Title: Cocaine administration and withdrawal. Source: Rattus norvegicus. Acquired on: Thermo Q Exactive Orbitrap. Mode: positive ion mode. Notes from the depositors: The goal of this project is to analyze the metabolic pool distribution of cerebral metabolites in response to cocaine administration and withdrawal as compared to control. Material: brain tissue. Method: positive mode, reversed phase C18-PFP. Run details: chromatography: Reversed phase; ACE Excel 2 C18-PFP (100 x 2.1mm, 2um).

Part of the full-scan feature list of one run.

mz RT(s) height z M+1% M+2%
968.4 241 3.5e4 - - -
569.0 241 5.6e4 - - -
428.4 241 5.4e4 - - -
570.4 241 4.3e4 - - -
774.5 242 1.3e5 1 55 -
776.4 242 6.1e4 1 30 -
790.5 242 5.9e4 1 50 -
391.1 242 5.7e4 - - -
767.7 242 4.5e4 - - -
782.2 242 3.6e4 - - -
802.8 242 3.5e4 1 70 -
777.0 242 3.5e4 - - -
578.0 242 8.3e4 - - -
789.7 242 4.8e4 - - -
788.8 242 4.2e4 - - -
903.0 242 4.2e4 - - -
782.8 242 3.7e4 - - -
979.8 242 3.6e4 - - -
802.3 242 3.4e4 1 62 -
843.0 242 3.3e4 1 72 -
792.0 242 3.2e4 - - -
980.9 242 1.1e5 1 49 -
951.5 242 1.1e5 - - -
977.4 242 4.2e4 - - -
970.4 242 4.2e4 - - -
783.9 242 3.7e4 - - -
966.0 242 3.7e4 - - -
721.2 242 3.6e4 - - -
858.0 242 3.4e4 - - -
780.8 242 3.0e4 - - -
904.4 242 3.0e4 - - -
966.7 243 6.7e4 1 56 -
934.1 243 6.3e4 - - -
972.8 243 5.6e4 1 64 -
592.5 243 5.4e4 - - -
963.2 243 4.9e4 - - -
970.6 243 4.5e4 - - -
870.0 243 3.0e4 - - -
405.7 243 1.0e5 - - -
764.4 243 1.0e5 - - -
916.9 243 7.0e4 1 44 -
940.3 243 5.5e4 - - -
946.7 243 5.0e4 1 47 -
939.2 243 4.9e4 - - -
993.3 243 3.9e4 1 64 -
591.4 243 3.9e4 - - -
902.5 243 3.8e4 1 82 -
582.4 243 3.8e4 - - -
407.4 243 3.6e4 - - -
590.7 243 3.5e4 - - -
955.3 243 3.4e4 - - -
329.5 243 3.3e4 - - -
939.8 244 4.6e4 1 74 -
363.1 244 4.0e4 - - -
978.3 244 3.5e4 - - -
328.3 244 3.5e4 - - -
983.1 244 3.3e4 - - -
129.2 245 8.7e4 - - -
907.3 245 8.0e4 - - -
160.2 245 4.9e4 - - -
300.3 245 4.8e4 - - -
948.8 245 3.6e4 - - -
937.6 245 3.2e4 - - -
301.3 245 5.2e4 - - -
421.9 245 3.4e4 - - -
614.2 245 3.3e4 - - -
170.2 246 5.2e4 - - -
326.1 246 4.3e4 - - -
302.1 246 3.8e4 - - -
156.1 246 3.4e4 - - -
194.2 246 7.9e4 - - -
854.5 246 3.7e4 - - -
805.2 246 3.5e4 - - -
756.0 247 3.6e4 - - -
848.2 247 8.2e4 1 62 -
848.7 247 5.8e4 1 61 -
858.8 247 4.7e4 1 49 -
208.2 247 3.9e4 - - -
331.2 247 3.8e4 - - -
228.1 247 3.6e4 - - -
430.3 247 3.5e4 - - -
856.1 247 3.5e4 - - -
853.6 247 3.4e4 - - -
435.1 247 1.5e5 - - -
643.4 247 9.7e4 - - -
634.9 247 5.4e4 - - -
855.7 247 5.3e4 - - -
824.9 247 5.1e4 - - -
861.8 247 4.5e4 1 46 -
873.1 247 4.0e4 - - -
895.8 247 3.8e4 - - -
860.9 247 3.7e4 - - -
907.6 247 3.6e4 - - -
799.3 247 3.5e4 - - -
429.4 247 3.3e4 - - -
436.7 247 3.3e4 - - -
437.5 247 3.2e4 - - -
144.2 247 3.2e4 - - -
922.0 247 3.1e4 - - -
745.2 248 1.1e5 - - -
